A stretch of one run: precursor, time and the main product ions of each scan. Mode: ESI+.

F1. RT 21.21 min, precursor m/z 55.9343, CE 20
strong (>30%): 55.9332

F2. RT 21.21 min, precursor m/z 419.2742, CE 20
strong (>30%): 419.2741 55.0533 184.0732
medium (5-30%): 41.0450 359.1669 383.2837 339.8596 337.1730 203.2134 60.0807 57.0690 124.9635 240.7966 61.0393 360.1643 203.0384 248.0456 335.1821

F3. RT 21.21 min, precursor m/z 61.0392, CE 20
strong (>30%): 43.9871

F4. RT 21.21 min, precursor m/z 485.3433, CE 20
strong (>30%): 316.1779 339.8109 337.1798 55.9337 165.0905 232.9359 43.0546 387.8755 444.1187 383.8348 428.0663 251.0576 370.2176 164.9980 239.2345 45.0321
medium (5-30%): 145.0681

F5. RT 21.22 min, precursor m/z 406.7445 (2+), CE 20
strong (>30%): 478.3265 184.0722 265.2693 336.1659 194.1882 265.0866 124.9973 148.0843 387.2783 338.1840 336.1898 480.3367 171.0096 122.9879 200.0267 504.3418 146.9696 420.2622

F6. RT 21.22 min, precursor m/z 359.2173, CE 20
strong (>30%): 172.8609 101.9406 55.0179 227.7869 198.8593 128.8718 70.9417 136.9316 61.0382 199.1475 143.8576 230.9655 215.8553 290.9317 302.8181 173.8694 201.9245
medium (5-30%): 245.8893

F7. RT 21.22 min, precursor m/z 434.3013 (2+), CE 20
strong (>30%): 425.8050 43.0546 264.2679 361.1791 205.0520 424.2899 70.0310 228.1170 41.0390 185.0791 184.0751 174.0068 424.7911 405.7812
medium (5-30%): 525.2789 164.8762 181.0299 196.9459

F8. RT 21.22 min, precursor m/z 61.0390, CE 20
strong (>30%): 43.9837

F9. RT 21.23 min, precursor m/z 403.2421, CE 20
strong (>30%): 403.2451 264.2681 278.8701 274.1317 209.8928 262.9841 176.9946 253.1934 292.8547 159.1161 262.2490 258.7903
medium (5-30%): 301.0946 309.1683 231.8833 385.7920 249.0363 400.8564

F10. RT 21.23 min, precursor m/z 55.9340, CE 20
strong (>30%): 55.9342
weak (<5%): 53.9387

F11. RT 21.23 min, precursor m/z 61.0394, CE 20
strong (>30%): 44.0149
medium (5-30%): 43.1838

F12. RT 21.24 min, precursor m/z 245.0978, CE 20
strong (>30%): 57.0701 142.9390 55.0554 149.0572 58.0659 72.9363 148.9704 201.8605 118.9750

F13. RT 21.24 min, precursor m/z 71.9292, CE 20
strong (>30%): 55.9342
medium (5-30%): 71.9293

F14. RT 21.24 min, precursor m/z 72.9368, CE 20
strong (>30%): 72.9374 55.9348
medium (5-30%): 56.9346 45.0323 57.9367 57.4257

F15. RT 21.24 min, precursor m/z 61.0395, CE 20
strong (>30%): 44.0182

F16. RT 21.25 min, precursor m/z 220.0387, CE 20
strong (>30%): 56.9411 145.0641 45.0333 118.9431 144.9562 43.0548 69.0858 135.9455
medium (5-30%): 153.9537 205.1965

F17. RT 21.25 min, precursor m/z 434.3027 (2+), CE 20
strong (>30%): 425.2943 208.0683 604.3554 61.0419 67.0621 341.3252 180.9069 470.6472 210.9365 425.8026 269.9783 446.2911 124.9991 230.9297 373.0592 163.1454 362.1874 252.9561

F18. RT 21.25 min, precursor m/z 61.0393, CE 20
strong (>30%): 43.9833

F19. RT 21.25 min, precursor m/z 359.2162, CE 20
strong (>30%): 359.2211 184.0728 342.3068 286.1667 284.8121 327.0685 163.0287 113.9917 336.7985 219.0950 177.8652 255.8992 276.9281 268.9023
medium (5-30%): 321.9466 58.0201 199.8691 259.9153

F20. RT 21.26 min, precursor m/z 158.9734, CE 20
strong (>30%): 56.9412 55.9337

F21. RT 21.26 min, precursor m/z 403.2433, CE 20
strong (>30%): 403.2407 171.9760 139.9794 322.3722
medium (5-30%): 215.7901 152.9979 44.0504 233.8625 139.8664 244.9951

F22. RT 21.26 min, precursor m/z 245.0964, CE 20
strong (>30%): 43.0537 221.9730 57.0685 58.0312 183.8574 189.8626
medium (5-30%): 192.3849 56.9419 57.1627 113.1277

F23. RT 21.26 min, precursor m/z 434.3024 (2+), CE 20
strong (>30%): 425.8328 425.2958 720.4623 245.7858 159.1190 348.8049 396.8158 508.3667 262.2492 335.1620 115.9552 164.1146 667.3928 311.1689 314.4223 391.1545 125.0020 303.7475

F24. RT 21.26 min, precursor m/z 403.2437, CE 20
strong (>30%): 403.2425 265.0274 301.8711
medium (5-30%): 372.7714 190.8649 184.0724 170.0569 230.8913 204.1000 279.8683 318.7860 51.9397 262.7859 334.1140 195.0715

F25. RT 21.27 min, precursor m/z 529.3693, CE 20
strong (>30%): 45.0333 61.0386 379.8361 135.0838 244.9357 470.8430 336.8211 192.1451 121.0637 460.2454
medium (5-30%): 366.8028 470.8871 396.8154 415.8808 363.7996

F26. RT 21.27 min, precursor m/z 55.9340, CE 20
strong (>30%): 55.9340
weak (<5%): 55.9129 55.9781

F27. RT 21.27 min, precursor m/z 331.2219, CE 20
strong (>30%): 57.9341 55.9350 182.9912 331.2248 43.0185 248.8975 124.8789 160.0728 165.8996 183.9126 216.9922 242.8890 121.1027 130.9762 113.9765 148.0780
medium (5-30%): 279.9123

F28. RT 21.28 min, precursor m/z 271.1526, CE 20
strong (>30%): 150.9347 45.0331 71.0859 65.0376 45.0460 254.2497 125.9584 55.9343 180.9749 210.9683 236.8957
medium (5-30%): 51.9393 150.9055 50.9887 102.9367 219.1881

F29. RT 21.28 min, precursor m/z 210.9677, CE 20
strong (>30%): 109.9258 150.9366
medium (5-30%): 51.8577 94.7595 109.0034

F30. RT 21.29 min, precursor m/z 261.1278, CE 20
strong (>30%): 144.9554 160.9964 160.9845 56.9428 55.9443 261.1299 58.9540 141.9597 118.9412 131.9763 170.9717 100.9704 132.0433 205.1197 114.9838 150.1341
medium (5-30%): 71.9516 136.9539

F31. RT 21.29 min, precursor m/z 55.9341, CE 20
strong (>30%): 55.9337

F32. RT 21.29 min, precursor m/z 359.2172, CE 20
strong (>30%): 43.0538 184.8613 220.8805 218.9993 184.0707 260.9137 299.7996 204.8725 275.8966 237.9949 61.0395 198.8632 311.9185 190.8732 251.8642 55.9474 172.8635
medium (5-30%): 155.8600

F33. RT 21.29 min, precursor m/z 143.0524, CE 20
strong (>30%): 56.9429 49.9425 79.9451 101.0415

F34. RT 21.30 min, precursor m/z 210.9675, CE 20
strong (>30%): 51.0214 118.9186 107.9314 150.9340 194.0078

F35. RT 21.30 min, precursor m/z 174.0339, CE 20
strong (>30%): 132.0725 57.9342

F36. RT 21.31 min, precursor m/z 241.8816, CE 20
strong (>30%): 207.8848 167.0633 177.9551 99.9569 226.2501 41.0377 236.8790

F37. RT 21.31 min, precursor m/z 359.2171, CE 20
strong (>30%): 359.2212 72.0876 53.9379 314.8796 266.0112 289.7990 57.9332 207.8305 127.8654 192.8672 317.8702
medium (5-30%): 260.9097 215.8690 241.0938 72.0948 198.8766 239.8474 205.8771

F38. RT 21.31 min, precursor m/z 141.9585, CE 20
strong (>30%): 56.9415
medium (5-30%): 55.9452
weak (<5%): 56.2914 72.3546 82.4505

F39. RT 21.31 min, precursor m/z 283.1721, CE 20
strong (>30%): 57.0855 219.4110 57.0700 200.8494 187.8557 69.0341 163.1472 45.0405 69.0715 242.8811 129.0321 172.8603 41.0383 241.8732 55.9346 169.1579 214.8932 72.9357

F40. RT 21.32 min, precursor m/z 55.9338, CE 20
strong (>30%): 55.9341

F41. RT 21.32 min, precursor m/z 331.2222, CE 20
strong (>30%): 331.2252 71.0842 150.9130 57.0690 43.0540 217.8549 186.9355 172.8603 130.9799 161.0965 212.9666 68.9241
medium (5-30%): 149.9048 180.9161 197.7990 220.9059 124.8740 207.9050

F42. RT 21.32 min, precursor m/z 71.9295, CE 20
strong (>30%): 55.9348

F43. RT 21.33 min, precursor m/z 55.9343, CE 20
strong (>30%): 55.9342

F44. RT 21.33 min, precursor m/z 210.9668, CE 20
strong (>30%): 41.0389 107.9309
medium (5-30%): 60.6289 87.3933 144.6935

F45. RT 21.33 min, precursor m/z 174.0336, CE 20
strong (>30%): 55.9338 95.3755 112.1519 117.2928

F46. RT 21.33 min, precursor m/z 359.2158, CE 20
strong (>30%): 116.9748 206.8338 359.2209 296.9353 299.1576 264.9336
medium (5-30%): 318.7879 126.9479 199.8715 202.8959 56.9424 233.8141 291.0206 344.1794

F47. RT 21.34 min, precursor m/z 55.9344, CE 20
strong (>30%): 55.9343
weak (<5%): 54.9386

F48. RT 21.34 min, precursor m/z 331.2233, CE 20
strong (>30%): 331.2240 156.0180 270.0069 162.8810 284.7879 183.9667 211.9767
medium (5-30%): 220.8638 237.8862 296.0724 174.9600 150.9108 296.0504 271.8750

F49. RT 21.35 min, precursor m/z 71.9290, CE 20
strong (>30%): 55.9334 71.9296
weak (<5%): 54.5597

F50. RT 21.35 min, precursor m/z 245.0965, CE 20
strong (>30%): 196.9311 71.0847 204.8605 114.7215 175.0801
medium (5-30%): 92.9036 63.7296 91.6790 160.2137 186.2737

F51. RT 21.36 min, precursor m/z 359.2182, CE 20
strong (>30%): 43.0526 72.9374 193.9781 172.8600 112.9911 156.9562 359.2236
medium (5-30%): 76.9302 173.1907 349.9564

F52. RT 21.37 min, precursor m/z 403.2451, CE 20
strong (>30%): 403.2451 61.0398 153.9691 283.8926 317.1360 315.8525
medium (5-30%): 221.9383 316.7476

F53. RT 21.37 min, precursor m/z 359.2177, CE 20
strong (>30%): 359.2156 165.0883 273.8436 43.0535 51.9411 164.8707 259.9154 137.8679 172.8598 266.8455 182.8822
medium (5-30%): 190.8692 169.8595 272.8603 220.9163 228.8586 55.9342 142.1431

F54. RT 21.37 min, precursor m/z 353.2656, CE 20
strong (>30%): 280.8889 45.0325 264.9126 301.8118 43.0566 212.9530 173.8635 268.8930
medium (5-30%): 65.0513 69.0456 119.8360

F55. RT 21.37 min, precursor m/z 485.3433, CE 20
strong (>30%): 57.0706 43.0528 45.0346 291.2289 359.2025 89.0554 216.9069 140.0443 335.2565 133.0842 364.3170 209.1150 247.2071 365.8001 43.0586
medium (5-30%): 400.7217 396.7918 359.4045

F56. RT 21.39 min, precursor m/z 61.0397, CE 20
strong (>30%): 49.0061

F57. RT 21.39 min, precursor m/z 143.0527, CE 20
strong (>30%): 56.9418 132.9697 71.9531
medium (5-30%): 97.0064

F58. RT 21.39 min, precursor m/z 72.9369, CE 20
strong (>30%): 55.9340
medium (5-30%): 72.9366

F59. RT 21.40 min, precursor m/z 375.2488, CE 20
strong (>30%): 375.2490
medium (5-30%): 57.9363 61.0397 239.8996 70.9577 228.8654 276.9239 315.7975 306.9005
weak (<5%): 331.7712 216.9202 132.9220 126.1012 206.9474

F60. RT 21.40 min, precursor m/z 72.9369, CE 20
strong (>30%): 55.9336 72.9381

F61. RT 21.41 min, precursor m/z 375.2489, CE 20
strong (>30%): 375.2485
medium (5-30%): 64.0147 247.0282 128.9627 55.9337 111.0429 223.0750 188.8547 208.8990 192.8721 259.8684 286.8693 158.9395
weak (<5%): 104.0495 241.8465 273.9652 348.6933

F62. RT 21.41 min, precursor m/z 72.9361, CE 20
strong (>30%): 55.9343
medium (5-30%): 72.9369 40.3422 55.7644 67.9633

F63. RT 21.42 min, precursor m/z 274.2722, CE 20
strong (>30%): 274.2751 72.9370 100.9672 158.9731 56.9442 152.9311 169.9869 181.9532
medium (5-30%): 224.1537 138.0080 251.0993

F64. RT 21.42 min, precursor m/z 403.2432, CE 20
strong (>30%): 403.2470 46.0645 243.8500 267.9419 313.8569 207.0129 205.9880
medium (5-30%): 143.8567 184.9522 50.9023 180.0479 227.2516

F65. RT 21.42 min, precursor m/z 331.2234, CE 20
strong (>30%): 331.2224 43.0548 71.0847 95.0211 180.8774 183.9107 59.0499 174.0351
medium (5-30%): 198.8875 266.9043 141.9586 209.9643 289.9839

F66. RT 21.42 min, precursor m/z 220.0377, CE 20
strong (>30%): 153.9538 56.9430 150.9537 179.0029 43.0177 100.9311 161.9893 123.0419
medium (5-30%): 70.9597

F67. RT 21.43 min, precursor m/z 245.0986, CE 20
strong (>30%): 100.9685 245.0981 55.9347 150.9337 180.9096 186.9946 203.9562 57.0686 71.0850 113.9430

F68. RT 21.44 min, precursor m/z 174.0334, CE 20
strong (>30%): 60.9868

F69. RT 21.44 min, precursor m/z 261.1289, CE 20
strong (>30%): 261.1274 118.9432 97.9699 192.9987 159.9706 198.9006 70.9655 130.9796
medium (5-30%): 140.9618 186.9913 107.9542 222.8356

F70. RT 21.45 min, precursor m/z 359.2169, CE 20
strong (>30%): 200.9187 300.9525 57.0699 117.9786 309.8454 200.8632 284.8944 98.9512 143.8574 201.8601
medium (5-30%): 175.8692

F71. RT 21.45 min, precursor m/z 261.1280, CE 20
strong (>30%): 56.9417 141.9575 55.9351 200.9812 141.9355 162.9684 261.1275 130.9766 182.9782 205.1605 160.9909 135.9462 238.0529 117.9324 123.0119 178.9736 221.9917
medium (5-30%): 222.9222

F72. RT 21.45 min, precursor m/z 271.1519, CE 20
strong (>30%): 150.9333 43.0301 44.0502 136.0227 186.9587 254.2497 177.9133 168.9515
medium (5-30%): 184.8616 45.0323 100.0863

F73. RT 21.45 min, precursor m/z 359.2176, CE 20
strong (>30%): 251.8619 189.8580 142.8725 133.9070 192.9825 231.2069 43.0177 359.2230 319.9613 253.8783 299.2934 251.8873 232.8416 274.9106
medium (5-30%): 297.2431 312.6769

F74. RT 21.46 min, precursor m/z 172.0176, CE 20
strong (>30%): 54.9468
medium (5-30%): 87.9142

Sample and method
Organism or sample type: Homo sapiens
Instrument: Bruker TIMS tof MS
Extract: FASP residue (concentrate)
Material: urine
This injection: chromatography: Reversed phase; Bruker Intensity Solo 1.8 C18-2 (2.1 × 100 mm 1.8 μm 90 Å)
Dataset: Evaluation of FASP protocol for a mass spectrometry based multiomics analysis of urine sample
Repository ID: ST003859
